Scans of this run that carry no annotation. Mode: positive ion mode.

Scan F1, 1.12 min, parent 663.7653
- Intense: 551.2379 552.2131 607.3555
- Moderate: 417.8072 495.1107 496.1023 608.3530
- Faint: 479.7101 517.8970

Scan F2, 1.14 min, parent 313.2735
- Intense: 109.0422 123.9594 137.1033 239.0871 240.0232 256.9281 269.1158 293.8346
- Moderate: 101.0842 113.0534 125.0634 256.0529 267.9593 276.9590

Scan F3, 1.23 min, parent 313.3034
- Intense: 123.0746 131.1018 136.9956 149.1155 159.1470 239.0531 240.0531 257.0590 257.8967 273.0228 293.6791 294.1172 295.9961 296.2480

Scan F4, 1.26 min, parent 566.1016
- Intense: 309.8370 340.9287 430.0531 474.0564 492.1082 493.0763 513.0228 515.3971 517.0330 517.5735 521.9534 547.1600 549.0593 549.2498

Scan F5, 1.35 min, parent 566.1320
- Intense: 264.8972 307.9260 310.0439 319.8669 461.0335 471.9209 490.0373 493.0252 510.6060 514.0483 516.3214 547.1498 548.1594 549.0757

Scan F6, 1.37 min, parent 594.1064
- Intense: 575.1417 576.0439
- Moderate: 369.9138 370.9383 471.2113 512.9002 519.0089 520.0424 535.1782 541.9904 548.5143 554.3374 559.1798 574.2034

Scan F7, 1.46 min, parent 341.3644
- Intense: 111.1128 116.8677 225.8654 265.2186 270.7339 292.8346 304.1468
- Moderate: 103.0532 109.0603 123.0791 151.0828 209.2094 247.0221 249.1778

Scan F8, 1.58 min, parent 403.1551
- Intense: 135.0033 146.9698 162.9324 165.0112 174.8528 384.8737 385.8936
- Moderate: 136.8887 176.9583 180.8796 208.9856 239.0164 296.8080 310.8097

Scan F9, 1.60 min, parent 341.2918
- Intense: 111.0687 125.1188 257.1778 264.9514 284.9848
- Moderate: 201.1161 236.1466 251.9596 286.1153 306.8974 310.9910 321.0222 325.7532 329.0837

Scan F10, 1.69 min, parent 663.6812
- Intense: 551.2175 607.3004
- Moderate: 495.0781 496.1612 551.5594 552.1758 552.3508 606.9788 608.3315

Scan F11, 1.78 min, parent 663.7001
- Intense: 551.2015 552.2308 607.3152
- Moderate: 495.0534 495.2331 496.1230 608.2983
- Faint: 402.3356

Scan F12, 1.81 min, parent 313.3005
- Intense: 109.1327 122.9588 125.0833 200.9905 240.0736 256.9734 257.2225 258.1475 296.1223
- Moderate: 151.1151 179.0842 214.1154 284.0842 297.2404

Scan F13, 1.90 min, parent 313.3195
- Intense: 109.0113 111.0218 125.1157 137.0531 221.1469 240.0697 257.0841 279.2089 296.0223
- Moderate: 149.1456 222.7404 258.0650
- Faint: 106.9560

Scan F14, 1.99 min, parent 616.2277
- Intense: 389.9208 598.0636
- Moderate: 300.8967 307.8711 421.8367 476.8798 518.2917 524.0399 544.0671 552.0143 566.0405 567.3411 569.9431 599.0745

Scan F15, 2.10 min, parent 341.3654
- Intense: 110.9831 123.0218 124.8959 210.9595 221.1188 225.9594 227.2096 279.9274 312.2382 316.7414 320.8645 322.7095
- Moderate: 266.9577 320.9924

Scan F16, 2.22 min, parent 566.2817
- Intense: 244.9906 271.8031 298.9592 341.9349 342.8493 394.3925 450.7771 484.8817 502.7718 503.1185 546.0397 547.0838
- Moderate: 247.7408 341.6825

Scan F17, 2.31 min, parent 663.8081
- Intense: 495.0575 551.2277 552.2004 607.2794
- Moderate: 450.0235 496.1663 549.2506 608.2108 608.3893 608.9648 609.9089 627.2366

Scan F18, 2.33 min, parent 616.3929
- Intense: 598.0718
- Moderate: 307.9210 308.9828 334.7917 367.8032 513.0544 543.0630 544.0322 552.0225 552.2537 570.0901 580.0432 580.9636 599.0461

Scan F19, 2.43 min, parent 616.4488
- Intense: 598.0547
- Moderate: 171.9594 245.8536 289.9485 307.8872 421.8846 523.9929 544.0749 552.0251 579.9929 584.0132 599.0878
- Faint: 464.9301 580.9067

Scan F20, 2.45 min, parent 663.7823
- Intense: 495.1394 551.2285 607.3123
- Moderate: 431.8261 496.1454 552.1936 607.7948 608.2778 644.9384 646.0948
- Faint: 242.0030 416.8030 619.0564 638.4903

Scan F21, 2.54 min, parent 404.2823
- Intense: 385.8975
- Moderate: 353.8717 386.9049
- Faint: 354.8560

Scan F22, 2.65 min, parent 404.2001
- Intense: 385.8943
- Moderate: 353.8934 386.8910
- Faint: 354.9235 367.8944 371.9068

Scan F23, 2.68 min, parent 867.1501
- Intense: 425.9153 426.6782 444.9685 464.7752 567.0217 654.2429 703.8347 802.0544 818.0041 831.6174 835.2100 843.4318 846.9782 850.1453

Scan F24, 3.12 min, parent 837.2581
- Intense: 819.1342
- Moderate: 292.8859 310.8856 338.9120 400.8393 414.8409 418.8374 445.0374 546.9875 564.9661 583.1570 592.9681 611.0429 801.1416

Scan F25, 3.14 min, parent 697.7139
- Intense: 337.9139 388.9594 392.8980 413.8968 414.8342 421.7764 500.5844 513.3971 577.0242 651.0302 651.2618 654.8845 662.2912 666.0842

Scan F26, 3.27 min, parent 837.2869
- Intense: 289.9288 313.9593 414.9152 444.8716 458.9084 470.9286 607.3656 641.7462 708.0845 756.0728 794.3030 816.7498 819.0276 820.0082

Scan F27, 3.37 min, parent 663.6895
- Intense: 551.2148 607.3403
- Moderate: 354.9548 495.0758 496.1482 552.2037 574.7736 598.9404 608.2900 644.1199
- Faint: 476.8657 550.2720

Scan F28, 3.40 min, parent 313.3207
- Intense: 121.1149 124.0213 125.0256 187.1154 239.0533 240.0843 250.8653 257.0970 266.8779 276.9281 297.7406
- Moderate: 183.8969 253.0526 292.1144

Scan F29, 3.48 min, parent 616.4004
- Intense: 598.0532 599.0626
- Moderate: 525.9830 566.0016 580.0471 584.0026 595.9675
- Faint: 177.9521

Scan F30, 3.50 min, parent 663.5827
- Intense: 551.1903 552.1841 607.2874 608.2701
- Moderate: 437.8044 452.8610 495.0141 495.2008 496.0508 623.8987 627.0431 630.2108 643.9930 645.0877

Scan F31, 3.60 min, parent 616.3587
- Intense: 598.0724
- Moderate: 310.9279 326.9025 353.9522 385.9030 403.8855 526.1210 565.9756 580.0784 580.9826 584.0399 596.0200 597.3889 599.0470

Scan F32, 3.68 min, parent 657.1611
- Intense: 622.9759 638.9704
- Moderate: 511.0370 556.7733 558.8783 575.0195 582.8079 592.9948 609.1091 619.0943 620.9178 637.0870 637.8481 639.9310

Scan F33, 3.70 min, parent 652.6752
- Intense: 243.9653 440.0690 617.0513 620.9586
- Moderate: 226.9989 409.0630 441.0834 588.9734 607.0612 607.9702 621.9866 632.0905 634.1387 634.9617

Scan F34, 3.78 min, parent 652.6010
- Intense: 243.9589 336.9714 361.9281 440.0631 441.0172 515.4601 515.9694 539.8527 589.8922 606.9502 621.0273 632.1056 634.4203 635.1692

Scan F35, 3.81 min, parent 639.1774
- Intense: 602.9362 620.9672 622.0006
- Moderate: 472.9387 476.8887 531.9331 541.8656 556.9158 558.8639 560.8577 575.0457 584.9715 592.8825 604.0410

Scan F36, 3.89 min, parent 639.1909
- Intense: 584.9980 621.0337
- Moderate: 324.8778 353.6783 482.0220 561.0172 574.9169 603.0874 606.0853 613.9907 618.9023 619.9673 620.1914 622.0341

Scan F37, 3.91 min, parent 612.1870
- Intense: 594.0043 595.0416
- Moderate: 312.9594 374.9341 491.7721 525.9279 558.0044 562.0358 562.8771 565.9986 574.0046 576.0044 576.8693 591.9581

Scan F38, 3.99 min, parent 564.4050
- Intense: 547.1934
- Moderate: 220.9179 265.0388 276.9365 308.9261 458.9742 503.0682 527.8068 546.1686 547.8987 548.2076
- Faint: 294.9289 440.0680 545.9203

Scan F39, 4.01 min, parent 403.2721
- Intense: 353.8613 371.8960
- Moderate: 146.9359 162.9230 192.8656 236.8973 338.8731 365.0612 365.8343 374.0350 382.8213 383.0807 383.9359 385.8786

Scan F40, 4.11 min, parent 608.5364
- Intense: 591.2444
- Moderate: 309.0603 320.9845 503.0527 547.1812 548.0878 570.1063 575.1464 588.1353 589.0499 590.2005 592.1945
- Faint: 415.0826 459.3247

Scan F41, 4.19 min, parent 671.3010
- Intense: 638.9658 654.1279
- Moderate: 349.0115 380.9720 398.9518 412.9439 415.0564 437.0218 531.3134 606.0762 615.1415 639.9464 650.9930 652.9818

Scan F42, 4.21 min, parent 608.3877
- Intense: 310.9611 321.0038 348.9916 351.8120 587.9735 588.2167 589.0674 589.9663 591.1718
- Moderate: 352.8411 515.8540 516.9904 570.0013 606.1161

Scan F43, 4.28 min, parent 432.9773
- Intense: 320.9521 322.0823 379.0361 394.9306 397.0344 413.0655 415.0620
- Moderate: 125.0844 190.8958 279.0305 294.9595 371.9908 413.3380 413.9595

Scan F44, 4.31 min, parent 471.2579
- Intense: 336.8908 350.9713 353.0654 364.9840 381.0423 450.9843 453.0020 454.1108
- Moderate: 396.9839 407.0270 412.8002 451.9225 453.8835 455.0697

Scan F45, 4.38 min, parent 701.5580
- Intense: 362.1506 457.1675 475.1217 570.3311 588.2817 680.9290 683.3989 684.4144
- Moderate: 344.0511 363.0637 412.9436 476.1978 571.3573 685.4684

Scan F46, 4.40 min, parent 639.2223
- Intense: 585.0739 592.9850 593.8845 611.0282 620.1242 620.9600
- Moderate: 512.8989 556.9091 574.9490 576.0126 578.0593 603.1072 607.0038 619.0865

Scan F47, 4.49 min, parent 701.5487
- Intense: 681.8394 683.8320
- Moderate: 295.0049 426.9539 665.8056 680.9502 682.7910 682.9348
- Faint: 382.9515 417.8134 666.9065

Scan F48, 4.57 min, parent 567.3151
- Intense: 294.9546
- Moderate: 295.9888 520.9633 528.9724 548.0714
- Faint: 547.0574 549.1677

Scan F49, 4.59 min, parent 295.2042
- Intense: 248.1779 248.9907 249.7725 274.9962 276.9611
- Moderate: 154.8033 235.1156 237.1281 239.1157 239.9320 265.9592

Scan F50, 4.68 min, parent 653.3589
- Intense: 607.0288 617.0389 621.0074 621.9705
- Moderate: 589.0118 608.0166 618.0619

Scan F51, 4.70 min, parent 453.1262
- Intense: 433.0111 434.9917
- Moderate: 215.0534 294.9258 295.9370 300.8967 376.9338 380.8707 381.0873 395.0952 416.0670 435.8732 436.9694 444.1763

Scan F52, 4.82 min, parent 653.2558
- Intense: 336.9759 606.9901 616.9889 620.9775 621.9825
- Moderate: 337.9395 338.9385 380.9841 588.9921 607.9664 618.0515 634.0286 635.2033 636.0229

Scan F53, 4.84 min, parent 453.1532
- Intense: 380.9738 432.9677 434.9939 435.9852
- Moderate: 335.0753 363.0137 365.0323 381.9651 392.9619 405.0053 414.9944 416.9921 417.1649 433.9222

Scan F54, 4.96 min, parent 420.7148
- Intense: 401.0076 403.0006 403.9786
- Moderate: 208.8836 365.0717 365.9826 374.9265 383.1167 384.0150 384.9635 393.0409 402.0486
- Faint: 313.8570 357.0658

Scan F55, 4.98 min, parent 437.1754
- Intense: 378.9879 419.0106 419.9896
- Moderate: 329.9201 331.0174 333.0114 334.0652 361.0088 381.0848 383.0307 399.0295 401.0086 417.0212 417.9922

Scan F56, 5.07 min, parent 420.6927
- Intense: 383.0966 401.0813 402.0143 402.9251
- Moderate: 183.0426 332.9924 349.0842 365.0559 375.1301 384.0105 387.0128 391.0656 392.9875 403.9540

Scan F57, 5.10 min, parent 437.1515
- Intense: 383.0746 399.0235 401.0667 417.0282 419.0630
- Moderate: 341.0458 376.9541 380.9758 381.9926 384.0793 400.0517 402.0707 417.9836 420.0012

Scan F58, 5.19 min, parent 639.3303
- Intense: 620.9863
- Moderate: 270.9526 463.8655 501.8754 556.9609 558.9568 575.0150 576.9199 584.9534 592.9554 602.9685 603.9899 619.1879 621.9874

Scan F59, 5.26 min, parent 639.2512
- Intense: 454.9651 603.0907 619.1751 620.2247 621.0632 622.0186
- Moderate: 452.9881 453.9144 501.8569 502.8836 532.9636 584.8928 602.2100 621.3519

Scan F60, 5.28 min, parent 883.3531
- Intense: 451.0306 453.0476
- Moderate: 435.0132 436.0239 437.0486 448.9748 452.0410 454.0190 455.0186 469.0335 470.0190 471.0927 862.2461 864.3405

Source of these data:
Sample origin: Fungi
MS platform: amaZon X
Preparation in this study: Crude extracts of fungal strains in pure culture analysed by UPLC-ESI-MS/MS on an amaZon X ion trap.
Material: crude extract of pure fungal culture
Method: UPLC-ESI-MS/MS, amaZon X
Setting: root endosphere isolate
Dataset: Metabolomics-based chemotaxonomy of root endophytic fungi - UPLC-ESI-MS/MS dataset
